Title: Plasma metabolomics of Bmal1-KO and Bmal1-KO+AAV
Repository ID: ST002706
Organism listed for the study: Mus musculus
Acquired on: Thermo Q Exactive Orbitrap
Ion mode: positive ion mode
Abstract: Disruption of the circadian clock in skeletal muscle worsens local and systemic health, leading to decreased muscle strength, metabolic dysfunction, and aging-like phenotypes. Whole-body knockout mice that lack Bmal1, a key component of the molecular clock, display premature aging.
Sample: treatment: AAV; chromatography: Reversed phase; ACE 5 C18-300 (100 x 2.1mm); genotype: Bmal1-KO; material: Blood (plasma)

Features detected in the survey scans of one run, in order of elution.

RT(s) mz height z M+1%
98 318.129 1.6e5 - -
98 129.052 8.5e5 1 5
98 173.092 1.8e5 - -
99 89.060 3.2e5 - -
100 131.034 9.7e5 1 6
100 171.026 4.1e5 - -
100 208.063 2.2e5 - -
101 100.040 2.8e5 - -
101 142.086 5.7e5 1 7
101 164.068 1.5e5 - -
101 137.027 4.0e5 - -
101 154.097 3.9e5 - -
101 159.008 3.4e5 - -
101 187.144 2.6e5 1 10
101 256.128 2.6e5 1 12
101 251.027 1.6e5 - -
101 113.024 4.6e5 1 5
101 157.047 2.2e5 - -
101 205.050 1.6e5 - -
102 229.045 6.3e5 1 9
102 73.065 3.4e5 - -
102 155.081 1.3e5 - -
102 168.029 1.2e5 - -
103 99.531 5.2e5 - -
103 263.171 4.6e5 1 11
103 219.097 1.3e5 - -
103 130.008 3.3e5 - -
104 141.066 1.1e6 1 7
104 139.050 7.0e5 1 8
104 143.959 2.3e5 - -
104 217.129 2.0e5 - -
104 210.075 2.1e5 1 13
104 139.963 1.4e5 - -
104 115.058 1.4e5 - -
104 124.052 1.3e5 - -
105 487.177 8.4e5 1 20
105 266.074 7.2e5 1 11
105 509.159 5.9e5 1 24
105 383.152 5.5e5 1 17
105 110.009 3.9e5 - -
